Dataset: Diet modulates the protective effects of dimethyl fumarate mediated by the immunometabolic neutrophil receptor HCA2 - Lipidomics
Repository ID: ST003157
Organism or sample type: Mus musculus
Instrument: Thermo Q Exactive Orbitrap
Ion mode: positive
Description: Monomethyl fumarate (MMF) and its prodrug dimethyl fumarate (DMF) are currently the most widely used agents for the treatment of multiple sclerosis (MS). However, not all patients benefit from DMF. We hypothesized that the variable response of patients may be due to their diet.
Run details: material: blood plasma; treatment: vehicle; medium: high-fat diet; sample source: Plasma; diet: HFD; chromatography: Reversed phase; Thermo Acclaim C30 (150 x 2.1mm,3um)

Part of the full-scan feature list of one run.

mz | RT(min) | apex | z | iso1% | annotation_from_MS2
615.496 | 12.73 | 3.0e7 | 1 | 38 |
762.602 | 12.79 | 2.8e8 | 1 | 47 |
772.622 | 12.79 | 4.7e7 | 1 | 51 | C44H87NO7P+
759.638 | 12.79 | 2.1e7 | 1 | 46 | SM 38:1;O2, C43H87N2O6P [M+H]+
1403.105 | 12.79 | 1.2e7 | 1 | 79 |
1429.120 | 12.83 | 2.2e7 | 1 | 91 |
601.518 | 12.83 | 1.8e7 | 1 | 44 |
754.575 | 12.83 | 1.6e7 | 1 | 47 |
641.511 | 12.83 | 1.6e7 | 1 | 44 |
728.559 | 12.83 | 1.2e7 | 1 | 41 | C41H79NO7P+
788.617 | 12.89 | 1.8e9 | 1 | 49 | C44H86NO8P [M+H]+
810.597 | 12.89 | 1.8e8 | 1 | 48 |
1576.224 | 12.89 | 8.8e7 | 1 | 95 |
636.556 | 12.89 | 1.8e7 | 1 | 48 | DG 36:3, C39H70O5 [M+NH4]+
811.666 | 12.95 | 1.9e8 | 1 | 53 | C47H92N2O6P+
1598.206 | 12.95 | 5.2e7 | 1 | 98 |
833.649 | 13.01 | 2.6e7 | 1 | 54 | C47H91N2O6P [M+Na]+
878.585 | 13.06 | 2.1e7 | 1 | 54 |
864.647 | 13.11 | 1.1e7 | 1 | 53 | C50H90NO8P [M+H]+
785.655 | 13.29 | 5.4e7 | 1 | 50 | SM 40:2;O2, C45H89N2O6P [M+H]+
815.635 | 13.29 | 4.6e7 | - | - |
838.631 | 13.29 | 3.7e7 | 1 | 51 |
836.614 | 13.29 | 2.3e7 | 1 | 50 |
807.636 | 13.29 | 1.8e7 | 1 | 51 | C45H89N2NaO6P+
610.540 | 13.34 | 5.7e7 | 1 | 38 |
1198.092 | 13.34 | 1.6e7 | 1 | 73 |
570.548 | 13.34 | 1.2e7 | 1 | 38 |
814.634 | 13.66 | 9.4e7 | - | - | C46H88NO8P [M+H]+
816.639 | 13.66 | 1.4e7 | - | - |
799.671 | 13.86 | 2.1e7 | 1 | 51 | C46H92N2O6P+
802.633 | 14.26 | 1.1e7 | 1 | 50 | C45H89NO8P+
832.241 | 14.28 | 2.5e7 | 1 | 83 |
782.605 | 14.42 | 1.1e7 | 1 | 52 |
548.503 | 14.46 | 3.0e8 | 1 | 39 |
475.414 | 14.46 | 6.2e7 | 1 | 33 |
553.458 | 14.46 | 5.0e7 | 1 | 40 |
419.351 | 14.46 | 2.8e7 | 1 | 30 | C27H47O3+
799.668 | 14.51 | 2.4e7 | 1 | 48 | C46H92N2O6P+
617.511 | 14.57 | 3.1e7 | 1 | 40 |
643.527 | 14.66 | 5.2e7 | 1 | 42 |
603.534 | 14.66 | 1.4e7 | 1 | 43 | C39H72O5 [M+H-H2O]+
780.589 | 14.78 | 1.4e7 | 1 | 51 | C45H83NO7P+
813.684 | 14.83 | 6.3e8 | 1 | 52 | C47H93N2O6P [M+H]+
835.664 | 14.83 | 1.6e8 | 1 | 51 | C47H93N2NaO6P+
824.651 | 14.83 | 3.7e7 | 1 | 52 | C48H91NO7P+
1648.340 | 14.83 | 2.2e7 | 1 | 106 |
903.652 | 14.83 | 1.3e7 | 1 | 57 |
1484.918 | 14.88 | 3.4e7 | 1 | 80 |
1501.944 | 14.88 | 1.7e7 | 1 | 79 |
1506.899 | 14.88 | 1.2e7 | 1 | 88 |
772.273 | 14.99 | 1.3e7 | - | - |
790.632 | 15.04 | 6.5e7 | 1 | 51 | PC 36:0, C44H88NO8P [M+H]+
816.647 | 15.04 | 2.1e7 | 1 | 53 | PC 38:1, C46H90NO8P [M+H]+
812.613 | 15.04 | 1.3e7 | 1 | 53 |
787.669 | 15.10 | 2.7e8 | 1 | 51 |
809.650 | 15.10 | 8.2e7 | 1 | 50 |
800.652 | 15.14 | 1.8e7 | 1 | 49 | C46H90NO7P [M+H]+
782.606 | 15.14 | 1.4e7 | 1 | 50 |
832.663 | 15.25 | 2.3e7 | 1 | 53 |
806.649 | 15.45 | 3.1e7 | 1 | 50 |
766.656 | 15.45 | 1.4e7 | 1 | 51 | C46H89NO8 [M+H-H2O]+
813.686 | 15.49 | 6.5e7 | 1 | 52 | SM 42:2;O2, C47H93N2O6P [M+H]+
835.667 | 15.55 | 1.7e7 | 1 | 52 | C47H93N2NaO6P+
647.460 | 15.63 | 2.7e7 | 1 | 48 |
842.665 | 15.79 | 1.3e7 | 1 | 54 | PC 40:2, C48H92NO8P [M+H]+
801.686 | 16.00 | 9.7e7 | 1 | 53 |
823.666 | 16.00 | 2.8e7 | 1 | 53 |
820.665 | 16.25 | 1.2e7 | 1 | 52 |
670.611 | 16.52 | 2.3e7 | 1 | 47 |
644.594 | 16.71 | 1.8e7 | 1 | 43 |
604.601 | 16.71 | 1.2e7 | 1 | 43 | Cer 40:1;O2, C40H79NO3 [M+H-H2O]+
815.699 | 16.76 | 3.6e8 | 1 | 53 | C47H96N2O6P+
837.680 | 16.76 | 1.1e8 | 1 | 52 |
905.668 | 16.76 | 1.5e7 | 1 | 54 |
834.678 | 16.92 | 2.9e7 | 1 | 54 |
794.687 | 16.92 | 1.2e7 | 1 | 51 | C48H93NO8 [M+H-H2O]+
658.611 | 17.38 | 1.3e7 | 1 | 46 |
741.600 | 17.84 | 1.1e7 | 1 | 50 |
672.625 | 17.97 | 5.0e7 | 1 | 46 |
632.633 | 17.97 | 3.0e7 | 1 | 47 |
650.644 | 17.97 | 1.4e7 | 1 | 46 |
788.676 | 18.07 | 2.0e7 | 1 | 55 | TG 46:4, C49H86O6 [M+NH4]+
793.631 | 18.11 | 1.8e7 | 1 | 53 | C49H86O6 [M+Na]+
817.609 | 18.42 | 3.5e7 | 1 | 59 |
812.655 | 18.42 | 2.0e7 | 1 | 61 |
795.628 | 18.42 | 1.6e7 | 1 | 61 |
795.646 | 18.85 | 2.3e7 | 1 | 53 | C49H88O6 [M+Na]+
764.675 | 18.85 | 1.6e7 | 1 | 53 |
769.631 | 18.85 | 1.5e7 | 1 | 48 |
790.691 | 18.90 | 2.7e7 | 1 | 55 | TG 46:3, C49H88O6 [M+NH4]+
816.706 | 18.97 | 3.1e8 | 1 | 56 |
821.661 | 18.97 | 1.4e8 | 1 | 59 |
1620.334 | 18.97 | 2.4e7 | 1 | 116 |
519.440 | 18.97 | 2.2e7 | 1 | 37 |
599.502 | 18.97 | 1.6e7 | 1 | 43 |
799.680 | 18.97 | 1.1e7 | 1 | 57 |
837.634 | 18.97 | 1.1e7 | 1 | 58 |
968.769 | 19.16 | 3.0e7 | 1 | 70 | TG 60:12, C63H98O6 [M+NH4]+
973.724 | 19.16 | 1.8e7 | 1 | 69 | C63H98O6 [M+Na]+
918.754 | 19.28 | 6.9e7 | 1 | 64 |
